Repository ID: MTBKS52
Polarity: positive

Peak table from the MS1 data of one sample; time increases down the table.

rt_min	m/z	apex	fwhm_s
15.67	528.546	2.1e1	3
15.67	140.963	1.7e1	6
15.68	182.966	5.6e1	3
15.68	548.509	4.7e1	3
15.68	551.543	3.6e1	4
15.68	617.425	2.3e1	6
15.68	407.330	1.5e1	5
15.68	559.494	1.4e1	4
15.69	512.521	4.4e1	11
15.69	223.991	3.6e1	4
15.69	603.565	3.2e1	10
15.69	427.301	2.9e1	5
15.69	573.515	2.8e1	11
15.69	284.907	2.1e1	4
15.69	529.265	2.0e1	4
15.69	117.961	1.4e1	3
15.69	678.691	3.7e1	8
15.69	586.539	3.3e1	4
15.69	529.368	3.1e1	4
15.69	313.270	2.2e1	4
15.69	470.470	2.0e1	6
15.69	601.544	1.9e1	10
15.69	558.510	1.9e1	5
15.69	699.654	1.8e1	6
15.69	339.347	1.7e1	5
15.70	565.550	4.1e1	9
15.70	690.694	3.1e1	10
15.70	619.598	2.6e1	4
15.70	692.697	2.5e1	6
15.70	273.169	2.3e1	7
15.70	482.475	2.0e1	6
15.70	643.603	1.7e1	4
15.70	554.440	1.4e1	4
15.71	548.518	5.4e1	8
15.71	560.514	4.9e1	20
15.71	633.622	2.5e1	6
15.71	496.479	2.4e1	4
15.72	562.534	5.7e1	3
15.72	510.496	3.6e1	6
15.72	141.959	3.0e1	4
15.72	670.625	2.8e1	6
15.72	484.483	2.7e1	4
15.72	617.576	2.6e1	8
15.72	722.618	1.6e1	3
15.73	678.696	3.3e1	5
15.73	619.608	3.3e1	3
15.73	623.631	3.3e1	12
15.73	595.593	3.1e1	4
15.73	525.517	2.8e1	7
15.73	506.469	2.1e1	3
15.74	241.886	1.6e1	6
15.74	217.105	1.5e1	6
15.75	540.543	5.5e1	10
15.75	648.643	5.3e1	11
15.75	638.650	5.1e1	13
15.75	522.503	4.8e1	35
15.75	182.967	4.4e1	5
15.75	546.505	4.0e1	25
15.75	628.582	3.2e1	6
15.75	704.712	3.1e1	5
15.75	638.660	4.9e1	4
15.75	616.580	4.5e1	19
15.75	660.641	4.4e1	14
15.75	591.559	3.8e1	11
15.75	635.641	3.3e1	5
15.75	573.392	2.6e1	12
15.75	663.663	2.6e1	6
15.75	215.127	1.9e1	12
15.75	509.485	1.9e1	3
15.75	928.258	1.6e1	4
15.75	464.411	1.2e1	4
15.76	141.956	3.2e1	4
15.76	633.610	2.9e1	10
15.76	528.550	2.6e1	3
15.76	675.660	2.5e1	6
15.76	698.669	2.3e1	9
15.76	556.584	2.3e1	5
15.76	471.330	2.3e1	9
15.76	712.679	2.2e1	5
15.76	559.502	1.6e1	5
15.77	588.552	5.1e1	4
15.77	520.487	3.7e1	20
15.77	642.598	2.7e1	14
15.77	568.443	2.0e1	8
15.77	724.672	1.6e1	3
15.78	529.365	4.6e1	5
15.78	610.616	4.5e1	3
15.78	223.988	3.0e1	6
15.78	494.464	2.9e1	14
15.78	686.665	2.6e1	5
15.78	165.991	2.4e1	10
15.78	313.268	2.1e1	6
15.79	624.634	5.0e1	7
15.79	621.605	3.9e1	7
15.79	691.695	1.9e1	3
15.79	547.504	1.7e1	7
15.79	100.957	1.3e1	12
15.80	595.600	3.8e1	4
15.80	563.536	3.4e1	12
15.80	617.573	2.9e1	9
